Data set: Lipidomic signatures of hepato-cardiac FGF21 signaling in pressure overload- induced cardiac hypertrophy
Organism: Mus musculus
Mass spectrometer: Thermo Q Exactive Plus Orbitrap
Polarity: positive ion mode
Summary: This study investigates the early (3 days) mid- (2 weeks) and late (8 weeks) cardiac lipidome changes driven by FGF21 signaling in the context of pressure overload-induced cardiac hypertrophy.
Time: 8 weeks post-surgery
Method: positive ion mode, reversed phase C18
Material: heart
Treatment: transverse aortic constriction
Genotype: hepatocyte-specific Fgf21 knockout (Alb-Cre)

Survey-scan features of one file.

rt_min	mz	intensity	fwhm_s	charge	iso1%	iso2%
10.77	193.097	3.9e5	15	-	-	-
10.80	293.197	5.5e5	79	-	-	-
10.83	310.213	4.9e5	15	-	-	-
10.83	331.249	4.5e5	9	-	-	-
10.86	178.108	5.3e5	92	-	-	-
10.86	197.184	4.3e5	49	-	-	-
10.89	241.166	4.5e5	43	-	-	-
10.89	202.180	4.4e5	36	-	-	-
10.95	838.634	1.2e6	21	1	52	-
10.95	255.182	7.2e5	284	-	-	-
10.95	159.113	4.6e5	15	-	-	-
10.95	233.129	4.5e5	13	-	-	-
10.99	170.137	4.4e5	56	-	-	-
10.99	180.158	4.1e5	13	-	-	-
11.02	162.112	7.1e5	73	-	-	-
11.05	238.203	9.4e5	183	-	-	-
11.05	293.245	5.1e5	152	-	-	-
11.05	275.175	3.9e5	21	-	-	-
11.08	864.649	5.4e5	11	-	-	-
11.08	252.179	4.9e5	39	-	-	-
11.14	307.249	5.4e5	75	-	-	-
11.14	880.622	4.6e5	36	-	-	-
11.14	262.203	4.5e5	13	-	-	-
11.14	163.087	4.5e5	34	-	-	-
11.14	284.197	4.2e5	19	-	-	-
11.14	187.108	4.2e5	13	-	-	-
11.20	279.182	4.6e5	26	-	-	-
11.24	162.113	6.7e5	41	-	-	-
11.24	211.156	4.6e5	32	-	-	-
11.27	237.124	5.1e5	92	-	-	-
11.27	151.112	4.3e5	37	-	-	-
11.27	181.145	4.0e5	17	-	-	-
11.30	171.113	4.7e5	90	-	-	-
11.33	636.557	9.8e5	9	-	-	-
11.33	242.206	6.7e5	288	-	-	-
11.33	159.113	5.2e5	32	-	-	-
11.33	834.602	4.6e5	15	-	-	-
11.33	263.195	4.5e5	21	-	-	-
11.33	236.140	4.4e5	47	-	-	-
11.36	761.655	8.3e5	13	-	-	-
11.36	754.576	5.6e5	7	-	-	-
11.36	256.191	5.0e5	43	-	-	-
11.39	236.212	4.7e5	32	-	-	-
11.39	259.165	4.0e5	13	-	-	-
11.42	768.553	6.3e5	11	-	-	-
11.42	228.150	4.7e5	50	-	-	-
11.45	861.671	6.5e5	11	-	-	-
11.45	180.158	3.8e5	15	-	-	-
11.48	310.224	4.0e5	10	-	-	-
11.55	772.586	6.9e5	30	-	-	-
11.55	193.161	5.1e5	19	-	-	-
11.55	181.145	4.9e5	34	-	-	-
11.55	178.086	4.5e5	54	-	-	-
11.55	170.129	4.4e5	21	-	-	-
11.55	228.134	4.0e5	13	-	-	-
11.61	222.168	7.3e5	11	-	-	-
11.61	152.127	5.4e5	133	-	-	-
11.61	256.166	4.3e5	30	-	-	-
11.61	162.103	4.2e5	19	-	-	-
11.61	272.212	4.0e5	23	-	-	-
11.64	262.203	5.1e5	24	-	-	-
11.64	183.157	4.6e5	73	-	-	-
11.64	152.071	4.2e5	19	-	-	-
11.70	796.586	1.1e6	11	-	-	-
11.70	280.238	4.8e5	11	-	-	-
11.70	241.166	4.6e5	80	-	-	-
11.70	617.467	4.2e5	21	-	-	-
11.73	799.670	1.2e6	21	1	57	-
11.73	236.212	4.2e5	11	-	-	-
11.76	197.184	4.0e5	45	-	-	-
11.80	162.112	7.3e5	34	-	-	-
11.80	795.636	6.6e5	15	-	-	-
11.80	184.074	5.6e5	10	-	-	-
11.80	265.210	5.1e5	67	-	-	-
11.83	831.696	6.5e5	13	-	-	-
11.83	283.238	4.9e5	86	-	-	-
11.83	221.201	4.0e5	26	-	-	-
11.86	157.097	4.0e5	15	-	-	-
11.92	239.158	4.9e5	54	-	-	-
11.92	321.254	4.1e5	39	-	-	-
11.92	263.195	4.0e5	11	-	-	-
11.95	186.128	4.2e5	49	-	-	-
11.98	155.155	5.9e5	238	-	-	-
12.04	259.165	4.4e5	34	-	-	-
12.04	162.103	4.4e5	10	-	-	-
12.08	252.182	5.8e5	204	-	-	-
12.08	238.199	4.8e5	17	-	-	-
12.08	180.158	4.8e5	45	-	-	-
12.11	543.384	4.2e5	24	-	-	-
12.14	159.113	4.7e5	32	-	-	-
12.17	171.113	5.2e5	71	-	-	-
12.17	187.108	3.8e5	15	-	-	-
12.23	830.607	1.2e6	15	1	61	-
12.23	185.201	5.8e5	246	-	-	-
12.26	268.238	5.2e5	77	-	-	-
12.29	919.691	6.6e5	9	-	-	-
12.32	307.213	4.7e5	144	-	-	-
12.32	283.238	4.5e5	15	-	-	-
12.32	236.140	4.5e5	17	-	-	-
12.32	280.238	4.3e5	17	-	-	-
